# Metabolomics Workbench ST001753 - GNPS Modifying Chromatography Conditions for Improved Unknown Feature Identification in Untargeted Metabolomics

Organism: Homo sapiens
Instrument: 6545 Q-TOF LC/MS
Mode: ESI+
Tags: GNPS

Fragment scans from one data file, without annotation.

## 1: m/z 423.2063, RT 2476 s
57.0695: 7092, 97.0646: 8777, 106.0272: 4633, 115.9577: 3874, 137.0930: 9117
140.0653: 7413, 157.0978: 5325, 166.1289: 6568, 179.1438: 3898, 185.0911: 5398
207.0902: 6466, 213.0348: 5427, 239.0876: 3820, 267.1219: 4587, 285.9727: 9845
297.0691: 4837, 297.1164: 4189, 311.3044: 6456, 312.1073: 3888, 354.1442: 10000
405.1626: 5607, 405.1917: 4835

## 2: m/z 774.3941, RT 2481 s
43.0175: 1620, 143.1154: 1132, 165.1403: 1550, 421.1156: 1073, 476.2276: 1264
564.7462: 1375, 621.3129: 1002, 672.0181: 1281, 683.9178: 1671, 706.1334: 1538
707.6772: 1143, 715.6042: 1026, 715.6892: 1146, 716.0061: 1980, 716.1176: 1319
717.0106: 1890, 729.6815: 1756, 730.0278: 1322, 749.6113: 1597, 768.2090: 1719
771.1708: 1768, 774.3934: 10000

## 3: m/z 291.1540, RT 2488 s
51.9410: 3271, 84.9621: 3516, 86.0952: 2949, 95.0491: 3882, 98.9743: 7290
99.0417: 4690, 114.9802: 6665, 119.0479: 10000, 130.0619: 4875, 138.8814: 2883
153.0548: 5938, 172.8593: 7192, 172.9736: 4529, 180.8661: 5063, 182.9193: 2915
195.8787: 3057, 200.1562: 3044, 203.1019: 4875, 249.1461: 3591, 250.0892: 2883
259.1293: 3042, 271.2066: 4678

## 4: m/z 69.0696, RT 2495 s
41.0390: 10000, 53.9373: 3442

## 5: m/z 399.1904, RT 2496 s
56.0515: 513, 69.0710: 608, 81.0692: 479, 84.0435: 665, 113.0948: 1191
122.0600: 558, 123.0417: 571, 125.0567: 512, 133.1023: 509, 165.1259: 649
180.8666: 1654, 187.0318: 706, 188.0447: 561, 197.0730: 485, 237.1053: 472
266.2419: 507, 281.1244: 735, 301.1036: 1466, 302.1114: 10000, 305.1333: 464
381.0619: 550, 381.1762: 492

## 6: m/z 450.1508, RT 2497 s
84.0892: 348, 85.0244: 350, 98.0964: 924, 105.1089: 369, 152.0671: 1025
176.0690: 845, 178.1040: 473, 185.0968: 654, 218.1163: 2415, 245.0409: 647
256.2149: 375, 274.1430: 394, 279.1489: 426, 284.1138: 449, 285.9676: 512
287.0869: 5425, 288.0912: 687, 289.1125: 481, 361.9492: 368, 362.8974: 523
367.7985: 757, 450.1490: 10000

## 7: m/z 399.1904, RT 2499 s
73.0535: 927, 84.9578: 881, 99.9866: 868, 113.0577: 447, 129.0541: 435
137.0538: 925, 144.9884: 466, 179.0658: 510, 193.0811: 427, 195.1716: 906
212.1644: 483, 243.9827: 795, 255.1272: 481, 270.8639: 612, 301.1028: 1556
302.1115: 10000, 317.0979: 461, 347.1829: 475, 353.1388: 494, 381.0647: 897
381.1375: 875, 381.2074: 1514

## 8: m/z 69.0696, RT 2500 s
41.0391: 10000, 42.0354: 8262, 42.0576: 670

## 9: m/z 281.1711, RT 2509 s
43.0557: 572, 55.0183: 486, 79.0539: 499, 92.9657: 675, 98.9752: 926
117.0683: 552, 161.0585: 639, 161.0929: 1126, 165.0535: 2008, 165.0890: 908
168.0680: 478, 177.1247: 472, 179.0692: 10000, 181.0884: 499, 189.0908: 811
191.0131: 784, 193.0476: 589, 207.0583: 500, 208.8515: 928, 221.1146: 4421
263.2050: 560, 266.0887: 473

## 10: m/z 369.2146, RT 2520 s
43.0560: 5039, 69.0698: 5502, 95.0853: 10000, 103.9510: 4731, 109.0645: 7255
109.1010: 8264, 111.1148: 6789, 119.0833: 9623, 135.1165: 5519, 137.1315: 8475
147.1157: 4770, 161.1313: 8486, 165.1588: 5324, 175.1463: 6167, 181.0817: 7970
200.1504: 5580, 201.1649: 4484, 205.1887: 4692, 207.2115: 5574, 210.0817: 4481
233.2253: 5397, 311.1840: 5779

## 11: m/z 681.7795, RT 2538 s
86.0974: 5220, 110.0692: 2407, 111.0680: 2128, 173.1250: 2000, 195.1361: 2123
213.0859: 2198, 349.1988: 2698, 515.7817: 2177, 539.5779: 2433, 539.9280: 2407
544.2023: 3081, 572.7546: 2786, 600.7435: 2330, 615.2434: 2264, 626.7965: 2386
638.2587: 2717, 665.5376: 3103, 672.7715: 3533, 673.7651: 1981, 675.2887: 2617
677.3292: 2278, 681.7772: 10000

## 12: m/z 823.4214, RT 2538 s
70.0650: 1291, 110.0699: 603, 129.1002: 482, 175.1168: 756, 187.1072: 465
578.7736: 577, 596.2116: 423, 606.7901: 535, 610.7724: 577, 655.3249: 949
655.8312: 786, 656.3203: 1006, 719.3522: 829, 744.2158: 528, 747.3733: 543
759.8793: 515, 774.9467: 469, 783.9479: 415, 787.3989: 509, 819.8146: 584
820.2093: 1173, 823.4225: 10000

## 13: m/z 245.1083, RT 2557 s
45.0148: 2048, 57.0349: 1621, 71.0304: 625, 80.0634: 1616, 86.0951: 1129
112.0877: 974, 125.0149: 4678, 126.9826: 2474, 143.0870: 1433, 149.1298: 999
154.8700: 1179, 155.8608: 1854, 167.0596: 4785, 171.8497: 686, 183.1167: 1965
184.8586: 2046, 189.0553: 705, 202.0766: 601, 203.0683: 1460, 203.1035: 3291
227.1038: 1063, 245.1069: 10000

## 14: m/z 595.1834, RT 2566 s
135.1143: 3169, 147.0889: 3118, 148.0880: 2883, 155.0798: 4978, 175.1414: 3521
234.9045: 6060, 271.1955: 2729, 337.0763: 4331, 375.6908: 5361, 401.1414: 3945
449.1561: 5742, 450.1581: 3420, 461.1573: 10000, 470.2689: 3669, 477.1449: 2749
490.1531: 2654, 507.1994: 3696, 508.0448: 4209, 519.1729: 2949, 547.1597: 2905
565.1618: 9595, 595.1793: 9438

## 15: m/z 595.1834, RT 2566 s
83.0826: 2712, 121.1001: 6289, 152.9624: 2905, 157.0992: 4900, 169.0953: 2856
210.1249: 5933, 226.9377: 4023, 265.0908: 2888, 306.1088: 4685, 322.1037: 3020
338.0982: 2426, 344.1212: 3701, 360.8366: 4739, 402.2289: 2479, 449.1609: 10000
461.1635: 3538, 462.1626: 3086, 497.1974: 2834, 508.0494: 2793, 521.9982: 2590
545.2130: 2671, 565.1658: 9160

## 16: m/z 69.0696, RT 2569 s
40.4956: 5823, 41.0218: 3170, 41.0384: 6993, 42.0337: 10000, 42.0550: 692
64.1066: 1717

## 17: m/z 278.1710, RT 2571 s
70.0722: 2488, 85.0273: 3423, 122.9846: 2391, 135.0052: 10000, 135.0223: 3452
135.0438: 491, 135.1180: 1764, 159.1142: 5137, 181.0850: 1432, 192.8544: 6753
193.0455: 778, 210.0538: 4207, 214.8704: 614, 228.0484: 4861, 232.1438: 4272
233.1771: 2007, 236.8414: 5815, 245.1117: 9932, 246.1121: 8662, 260.1983: 1511
278.1716: 9736

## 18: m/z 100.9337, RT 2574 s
55.0542: 1080, 55.9345: 2368, 72.9371: 10000

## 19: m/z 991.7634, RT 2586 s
215.1386: 346, 344.1800: 1285, 457.2598: 575, 585.2614: 613, 718.7831: 301
719.2922: 522, 868.3752: 867, 868.7037: 1689, 869.0363: 6265, 869.3701: 10000
869.7042: 4714, 870.0369: 2184, 870.3663: 521

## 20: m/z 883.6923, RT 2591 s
85.0398: 1267, 171.1112: 1137, 296.1923: 1104, 344.1781: 904, 458.2593: 825
591.2202: 930, 699.5076: 1500, 729.7855: 1053, 760.5579: 1478, 791.1423: 1321
805.9689: 1215, 807.7327: 1273, 812.2901: 912, 862.3538: 898, 869.0212: 1618
869.3477: 1895, 876.6904: 922, 877.6973: 1538, 878.0328: 914, 878.3474: 1109
879.0369: 979, 883.6884: 10000

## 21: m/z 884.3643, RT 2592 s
86.0958: 5600, 271.1957: 3842, 429.2626: 3801, 478.2002: 4095, 696.7393: 7923
709.4465: 7160, 737.1708: 9158, 748.0442: 5353, 792.1490: 4571, 802.1942: 4841
810.7632: 6299, 811.1587: 5822, 811.3831: 3983, 812.2910: 3805, 813.9662: 4917
869.3420: 6191, 869.6652: 7307, 869.9492: 3592, 877.3618: 8380, 878.0118: 10000
878.6772: 4305, 881.8088: 6458

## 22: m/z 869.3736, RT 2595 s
86.0971: 1652, 100.0867: 1329, 142.1104: 1239, 177.8527: 1337, 187.1427: 1261
215.1358: 2620, 344.1798: 3020, 457.2575: 1248, 585.2698: 3765, 585.7657: 2271
611.7787: 1260, 690.5584: 1246, 702.1725: 1047, 718.7825: 1085, 719.2989: 1125
795.9818: 1577, 796.1907: 1517, 796.3967: 2391, 796.5897: 3418, 796.7745: 1858
796.9966: 2013, 869.3676: 10000

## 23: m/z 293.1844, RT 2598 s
85.0648: 4492, 94.0310: 4519, 95.0868: 3652, 122.0951: 3523, 128.8702: 4143
131.0838: 4023, 133.0985: 5972, 135.1156: 3730, 137.0596: 3689, 153.0875: 4512
159.9790: 4438, 166.8692: 3228, 171.8666: 7622, 174.0095: 4692, 174.1368: 3364
177.0882: 4868, 191.1423: 3972, 205.1215: 10000, 221.9435: 3501, 231.0654: 3091
253.0808: 6260, 276.1869: 3325

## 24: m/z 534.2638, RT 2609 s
86.0976: 2913, 138.0924: 2345, 194.1252: 3289, 197.1313: 2930, 199.1310: 4368
257.1483: 3589, 271.2037: 2634, 272.2076: 2338, 278.2492: 2379, 331.1935: 3406
350.9249: 2439, 358.1953: 8691, 358.2355: 3801, 372.1397: 2402, 373.1275: 3943
391.1381: 3909, 414.1281: 3218, 460.2094: 4197, 472.2641: 2661, 498.2353: 4382
516.2924: 3064, 534.2669: 10000

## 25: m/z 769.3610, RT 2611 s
173.1260: 901, 203.0417: 710, 228.1316: 1927, 299.1963: 1050, 424.1548: 1125
435.1401: 2673, 454.0373: 739, 482.1083: 1237, 517.6517: 778, 685.2141: 1245
687.3329: 1395, 695.2305: 920, 695.9533: 2048, 705.3379: 1821, 712.2224: 1277
723.3512: 10000, 724.3553: 3425, 737.1220: 961, 748.9922: 1128, 760.1426: 864
763.8966: 958, 769.3536: 1609

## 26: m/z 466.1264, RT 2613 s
45.0517: 2512, 97.0657: 2795, 99.9855: 2041, 119.0837: 1820, 195.9945: 2759
197.1246: 2258, 220.0391: 2959, 225.1608: 1808, 242.1745: 2007, 272.1303: 4343
285.1366: 1849, 290.2201: 2104, 327.1228: 10000, 328.1241: 3894, 345.1367: 3413
355.0997: 1682, 371.1234: 1761, 389.1369: 2207, 394.1447: 2202, 407.1162: 5703
416.1245: 8657, 448.1633: 1825

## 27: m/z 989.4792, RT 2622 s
88.0860: 304, 790.3181: 413, 814.4938: 711, 842.1968: 692, 860.3778: 313
866.3553: 505, 876.1804: 575, 889.0454: 533, 893.4045: 412, 898.7209: 577
906.6061: 463, 923.7294: 416, 934.4626: 345, 967.4243: 413, 974.7795: 733
977.6752: 417, 978.8314: 379, 979.1078: 527, 979.1776: 367, 983.7994: 728
984.1428: 327, 989.4664: 10000

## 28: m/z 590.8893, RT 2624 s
70.0646: 4623, 72.0808: 8244, 86.0969: 10000, 110.0723: 7097, 175.1149: 3444
178.0618: 5140, 201.1208: 5168, 213.0854: 4058, 505.2346: 3003, 530.5897: 4054
534.9153: 9439, 535.2532: 3545, 537.7585: 4202, 544.2663: 3308, 544.5822: 8200
546.2809: 5585, 550.2203: 3158, 575.2802: 4455, 575.5276: 4088, 581.8697: 3512
587.2852: 5180, 590.8862: 6868

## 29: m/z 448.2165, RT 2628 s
46.0654: 801, 115.0741: 583, 121.0595: 844, 142.9371: 555, 149.0225: 522
149.1293: 659, 181.0848: 10000, 211.0193: 731, 219.1361: 682, 227.1268: 759
237.1471: 7314, 238.1529: 1262, 244.0370: 546, 245.1371: 603, 289.1125: 522
291.1913: 930, 294.0727: 729, 356.9126: 775, 374.8623: 1127, 402.1072: 641
404.2051: 612, 407.1171: 2151

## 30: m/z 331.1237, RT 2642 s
81.0323: 4607, 81.0696: 7499, 93.0700: 10000, 97.0656: 5111, 98.9867: 4373
107.0861: 6163, 109.0250: 4552, 131.0821: 8049, 133.1027: 4634, 159.1138: 4564
163.1133: 6561, 170.0536: 6186, 183.1126: 8325, 218.1329: 4443, 225.1003: 4356
239.0918: 5387, 242.0794: 9936, 249.0394: 5744, 264.8819: 4505, 271.2022: 5035
299.1399: 8377, 300.1428: 5896
